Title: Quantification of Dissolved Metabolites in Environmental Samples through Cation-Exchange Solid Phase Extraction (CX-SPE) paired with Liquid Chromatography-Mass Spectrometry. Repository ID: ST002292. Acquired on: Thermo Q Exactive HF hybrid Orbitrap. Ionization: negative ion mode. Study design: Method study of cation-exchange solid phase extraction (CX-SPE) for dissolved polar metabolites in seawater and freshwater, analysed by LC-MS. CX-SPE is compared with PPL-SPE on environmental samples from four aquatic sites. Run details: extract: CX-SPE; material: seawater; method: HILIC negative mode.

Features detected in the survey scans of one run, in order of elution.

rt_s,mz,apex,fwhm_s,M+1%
896,434.827,6.4e4,14,-
896,152.917,5.4e4,13,-
896,156.926,5.1e4,8,-
897,141.000,1.7e5,26,-
897,314.877,1.1e5,14,-
897,684.972,9.6e4,12,-
897,61.027,9.1e4,23,-
897,96.712,8.9e4,7,-
897,374.900,5.2e4,6,-
898,218.905,1.4e5,17,-
898,114.994,1.1e5,12,-
898,176.933,1.0e5,10,-
898,227.092,8.8e4,26,-
899,175.936,1.3e5,10,-
899,253.915,1.3e5,7,-
899,338.855,3.8e4,16,-
900,288.950,1.7e5,7,-
900,254.912,1.3e5,6,-
900,170.996,9.5e4,11,-
900,348.903,6.9e4,6,-
900,612.829,6.6e4,14,-
900,330.893,6.6e4,7,-
900,138.984,6.6e4,13,-
900,272.922,6.2e4,6,-
900,287.954,4.7e4,5,-
901,456.808,1.2e5,18,-
901,139.006,8.1e4,13,-
901,203.056,7.5e4,10,-
901,270.939,7.4e4,7,-
901,210.972,6.8e4,13,-
901,576.758,6.2e4,8,-
902,122.035,2.5e5,6,-
902,191.019,1.3e5,10,-
902,184.991,9.5e4,14,-
902,478.790,7.9e4,8,-
902,598.740,5.0e4,5,-
903,124.051,2.1e5,15,-
903,230.997,1.6e5,13,-
903,380.823,9.3e4,8,-
903,69.008,8.7e4,29,-
903,116.958,7.4e4,5,-
903,160.062,4.8e4,11,-
903,544.736,4.6e4,4,-
903,262.954,4.4e4,8,-
904,216.981,2.7e5,15,-
904,260.874,2.4e5,9,-
904,358.841,1.1e5,12,-
904,300.866,8.3e4,19,-
904,402.805,5.7e4,10,-
904,61.009,3.7e4,13,-
905,122.035,3.0e5,11,-
905,184.062,1.0e5,7,-
905,190.965,6.1e4,9,-
905,169.051,5.1e4,5,-
905,176.057,4.7e4,6,-
905,237.089,4.4e4,5,-
905,217.073,4.3e4,31,-
905,122.024,4.2e4,7,-
905,174.908,4.0e4,18,-
905,199.073,4.0e4,11,-
905,125.071,3.8e4,13,-
905,255.100,3.6e4,11,-
906,212.016,4.9e4,7,-
907,238.109,6.9e4,23,-
908,188.331,4.0e4,20,-
909,195.051,4.8e4,15,-
909,286.912,4.2e4,32,-
910,214.081,2.1e5,14,-
910,366.838,5.1e4,18,-
910,157.011,4.4e4,9,-
912,307.986,4.0e4,36,-
913,208.934,1.3e5,46,-
914,139.006,9.1e4,11,-
914,350.870,3.7e4,14,-
915,224.906,2.4e5,51,-
915,94.992,4.7e4,12,-
915,124.001,4.6e4,13,-
916,212.019,7.2e4,9,-
917,114.935,9.2e4,14,-
920,255.100,4.9e4,33,-
920,115.029,4.0e4,17,-
920,235.122,3.7e4,69,-
920,280.873,3.6e4,48,-
921,264.899,1.5e5,73,-
921,173.957,1.3e5,76,-
921,210.932,5.9e4,22,-
921,235.954,5.3e4,34,-
921,82.960,3.7e4,48,-
922,61.002,1.5e5,3,-
922,159.011,3.8e4,16,-
923,243.992,7.0e4,17,-
924,174.954,1.0e5,51,-
924,146.965,4.9e4,38,-
924,76.987,4.2e4,16,-
925,370.864,6.6e4,49,-
925,132.867,6.0e4,47,-
925,153.030,3.7e4,57,-
926,124.051,1.9e5,12,-
926,172.062,1.3e5,19,-
926,232.925,1.2e5,45,-
926,89.013,8.9e4,13,-
926,225.089,8.1e4,12,-
926,158.046,8.0e4,5,-
926,161.083,7.9e4,20,-
926,159.030,6.1e4,9,-
926,196.062,6.0e4,11,-
926,204.089,5.8e4,6,-
926,169.051,5.8e4,13,-
926,230.105,4.7e4,38,-
926,240.089,4.1e4,15,-
926,147.056,4.1e4,25,-
926,180.077,4.1e4,23,-
926,182.047,3.9e4,11,-
926,232.084,3.7e4,18,-
927,90.009,2.2e5,12,-
927,161.046,1.2e5,25,-
927,228.089,8.1e4,7,-
927,199.073,4.7e4,18,-
927,177.041,4.5e4,23,-
927,162.030,4.4e4,17,-
927,211.074,4.4e4,33,-
927,241.085,4.0e4,13,-
927,237.089,3.9e4,33,-
927,132.039,3.8e4,21,-
927,132.019,3.7e4,41,-
930,436.835,7.0e4,15,-
931,139.006,8.4e4,27,-
931,212.132,7.6e4,206,-
931,135.067,5.0e4,24,-
931,94.040,4.0e4,19,-
932,207.088,4.2e4,22,-
932,116.939,3.6e4,38,-
934,110.024,5.7e4,56,-
934,61.027,5.7e4,5,-
935,189.040,1.0e5,12,-
936,360.888,3.8e4,26,-
937,61.017,8.4e4,11,-
938,219.088,3.7e4,15,-
939,240.881,3.7e4,45,-
940,61.001,2.1e5,6,-
940,140.046,7.9e4,25,-
940,205.073,5.1e4,26,-
940,135.019,4.3e4,32,-
940,79.029,4.0e4,25,-
941,141.000,1.4e5,147,-
941,61.027,6.5e4,23,-
941,112.998,5.6e4,12,-
941,134.864,4.5e4,41,-
943,227.093,6.6e4,59,-
943,139.937,4.5e4,64,-
943,178.934,4.0e4,91,-
943,98.965,3.8e4,27,-
944,122.035,2.2e5,5,-
944,212.016,7.0e4,45,-
944,215.010,3.7e4,32,-
945,110.939,6.8e4,17,-
945,195.992,5.5e4,11,-
945,155.946,5.4e4,51,-
946,175.024,1.4e5,14,-
946,139.006,6.8e4,17,-
946,242.176,5.4e4,35,-
947,95.975,3.8e4,60,-
947,250.037,3.7e4,56,-
949,114.935,8.9e4,11,-
952,234.872,1.2e5,22,-
952,318.849,5.3e4,18,-
953,162.893,2.2e5,22,-
954,76.003,6.5e4,42,-
954,94.040,4.2e4,8,-
954,316.848,4.1e4,17,-
955,240.871,1.9e5,21,-
955,160.892,1.8e5,18,-
955,156.894,1.7e5,20,-
955,159.893,1.6e5,19,-
955,238.870,1.3e5,20,-
955,237.871,1.2e5,21,-
955,164.895,1.1e5,17,-
955,125.899,6.7e4,29,-
956,61.002,1.6e5,14,-
956,161.893,9.4e4,19,-
956,158.892,8.2e4,20,-
956,242.873,7.8e4,13,-
956,239.872,7.6e4,18,-
956,236.870,7.5e4,19,-
956,61.027,6.8e4,22,-
956,339.201,4.0e4,21,-
956,136.948,3.7e4,15,-
957,137.940,2.6e5,80,-
962,114.935,9.4e4,116,-
962,171.102,4.0e4,52,-
964,116.982,7.8e4,19,-
964,109.941,6.3e4,47,-
965,138.987,3.7e4,45,-
966,232.084,4.8e4,9,-
966,135.038,3.8e4,29,-
966,137.071,3.7e4,11,-
967,66.009,2.8e5,5,-
967,124.051,2.5e5,60,-
967,90.009,2.3e5,6,-
967,108.056,1.1e5,30,-
967,184.062,9.2e4,8,-
967,94.004,7.9e4,7,-
967,76.003,7.7e4,15,-
967,132.019,4.9e4,15,-
967,237.090,4.9e4,47,-
967,143.035,4.5e4,14,-
967,79.029,4.5e4,21,-
967,185.046,4.5e4,24,-
967,149.035,4.5e4,27,-
967,172.051,4.3e4,11,-
967,229.084,3.9e4,14,-
967,156.041,3.8e4,6,-
967,241.085,3.8e4,34,-
967,217.073,3.7e4,19,-
968,93.020,3.8e4,6,-
969,61.036,6.3e4,32,-
970,100.039,1.2e5,429,-
972,117.018,3.0e5,14,-
972,212.016,6.3e4,8,-
972,440.861,4.9e4,12,-
972,246.898,4.1e4,23,-
973,161.009,1.0e5,13,-
973,136.891,8.2e4,24,-
974,87.044,1.5e5,294,-
974,114.933,1.0e5,25,-
975,189.078,2.2e5,28,-
975,138.066,2.2e5,52,-
975,116.024,1.6e5,13,-
975,144.056,1.5e5,41,-
975,146.035,1.5e5,18,-
975,94.004,1.3e5,7,-
975,135.030,1.2e5,5,-
975,134.071,1.2e5,33,-
975,120.019,1.0e5,5,-
975,158.046,9.3e4,18,-
975,191.057,9.1e4,18,-
975,138.030,8.9e4,33,-
975,104.024,8.4e4,29,-
975,178.062,8.2e4,18,-
975,137.046,6.7e4,8,-
975,196.903,6.6e4,10,-
975,176.057,5.3e4,32,-
975,155.036,5.2e4,27,-
975,162.030,4.6e4,37,-
975,148.062,4.3e4,34,-
975,147.056,4.0e4,17,-
975,178.903,3.7e4,5,-
975,240.089,3.7e4,16,-
976,117.928,2.5e5,25,12
976,195.906,2.1e5,23,-
976,125.035,1.6e5,18,-
976,272.884,1.6e5,23,-
976,205.073,5.9e4,31,-
976,215.094,3.7e4,41,-
976,121.059,3.7e4,16,-
977,134.894,2.7e5,23,-
977,84.990,4.6e4,60,-
978,192.911,6.2e4,25,-
978,194.940,4.7e4,64,-
978,199.073,3.8e4,8,-
979,160.892,3.8e4,7,-
980,99.925,1.1e5,37,-
980,118.926,7.5e4,24,-
980,93.017,4.6e4,18,-
980,168.077,4.0e4,20,-
981,139.006,7.2e4,209,-
981,125.899,5.9e4,11,-
981,143.915,5.5e4,22,-
985,212.019,7.1e4,10,-
985,187.098,4.7e4,20,-
986,107.037,5.3e4,7,-
988,214.080,2.3e5,76,-
989,125.035,1.2e5,12,-
989,61.027,6.9e4,23,-
990,124.051,2.1e5,19,-
990,136.942,1.4e5,63,-
990,206.046,7.8e4,8,-
990,137.054,3.9e4,17,-
992,61.004,5.0e4,20,-
993,61.002,1.0e5,13,-
993,108.044,3.9e4,19,-
993,155.045,3.8e4,33,-
993,123.067,3.7e4,7,-
996,212.016,5.9e4,22,-
996,125.899,4.7e4,14,-
998,110.939,8.6e4,45,-
998,138.987,4.3e4,8,-
1000,227.096,4.6e4,17,-
1002,158.016,3.9e4,34,-
1003,217.072,3.7e4,6,-
1008,125.899,5.4e4,9,-
1009,123.019,7.9e4,44,-
1012,61.027,5.7e4,21,-
1013,157.011,5.5e4,40,-
1013,61.036,4.8e4,25,-
1013,131.993,4.1e4,18,-
1013,148.062,3.7e4,51,-
1014,138.987,3.9e4,16,-
1015,171.102,3.9e4,31,-
1016,172.070,3.9e4,71,-
1017,227.093,6.4e4,26,-
1017,148.112,5.9e4,29,-
1017,339.200,4.6e4,10,-
1017,124.001,4.1e4,91,-
1017,440.861,4.0e4,8,-
1018,61.017,1.1e5,12,-
1018,135.067,6.3e4,28,-
1018,84.044,4.4e4,36,-
1018,132.039,3.7e4,38,-
1019,113.035,1.3e5,71,-
1019,138.030,8.1e4,28,-
1019,218.105,4.0e4,10,-
1019,116.034,3.9e4,24,-
1019,207.088,3.9e4,38,-
1019,220.084,3.7e4,32,-
1021,100.039,1.2e5,65,-
1021,115.039,1.1e5,178,-
1021,61.009,4.5e4,8,-
1022,242.105,4.4e4,42,-
1025,214.081,2.1e5,6,-
1025,212.019,6.4e4,6,-
1025,215.010,4.5e4,15,-
1027,107.037,6.2e4,22,-
1027,339.905,4.5e4,37,-
1027,155.946,4.2e4,24,-
1028,191.019,1.4e5,336,-
1028,212.016,6.4e4,6,-
1029,124.051,2.4e5,39,-
1029,293.176,6.9e4,36,-
1029,61.008,4.5e4,7,-
1029,377.984,4.1e4,26,-
1030,159.030,5.2e4,24,-
1031,198.954,1.0e5,181,-
1031,160.062,7.3e4,37,-
1031,61.027,5.8e4,28,-
1032,143.915,7.4e4,9,-
1032,224.094,4.1e4,27,-
1032,168.077,3.9e4,28,-
1032,137.054,3.8e4,46,-
1032,111.008,3.7e4,21,-
1033,115.075,1.3e5,121,-
1036,79.029,6.4e4,25,-
1036,155.036,6.1e4,11,-
1036,189.041,5.0e4,17,-
1036,241.085,4.9e4,61,-
1036,143.035,4.9e4,42,-
1036,149.035,4.1e4,24,-
1036,135.038,4.1e4,19,-
1037,94.040,4.4e4,18,-
1037,255.100,4.2e4,12,-
1038,97.003,3.8e4,4,-
1038,82.960,3.7e4,9,-
1039,61.998,6.2e4,23,-
1040,61.003,8.2e4,8,-
1040,212.016,5.4e4,6,-
1041,61.036,5.4e4,23,-
1041,227.105,4.5e4,8,-
1042,227.093,5.7e4,16,-
1042,416.842,3.7e4,9,-
1045,61.005,4.1e4,9,-
1047,209.009,8.5e4,12,-
1047,125.899,5.2e4,51,-
1050,159.030,5.0e4,4,-
1050,61.027,4.8e4,20,-
1052,320.896,7.3e4,162,-
1052,227.088,4.1e4,10,-
1052,260.929,4.0e4,82,-
1053,157.011,5.8e4,23,-
1053,220.936,5.4e4,15,-
1053,416.843,3.9e4,18,-
1054,298.914,5.8e4,60,-
1055,188.094,4.3e4,59,-
1057,134.864,4.0e4,37,-
1058,111.019,1.6e5,62,-
1059,171.102,3.8e4,7,-
1062,99.044,3.8e4,29,-
1064,141.000,1.4e5,20,-
1066,61.010,3.7e4,12,-
1067,61.027,5.5e4,18,-
1067,217.073,5.1e4,52,-
1067,227.088,4.7e4,10,-
1070,227.058,6.2e4,23,-
1070,226.073,4.5e4,16,-
1070,224.094,4.1e4,14,-
1070,220.084,3.9e4,47,-
1071,117.020,6.1e4,9,-
1071,188.094,3.7e4,51,-
1072,124.051,2.6e5,47,-
1072,61.002,9.8e4,16,-
1072,137.046,5.6e4,44,-
1072,190.062,4.6e4,81,-
1072,244.084,3.8e4,38,-
1073,118.951,4.2e4,18,-
1073,426.860,3.8e4,17,-
1074,61.998,6.7e4,27,-
1075,360.889,5.6e4,59,-
1078,114.935,7.7e4,15,-
1078,61.027,4.8e4,12,-
1080,258.922,7.0e4,25,-
1081,125.899,5.3e4,24,-
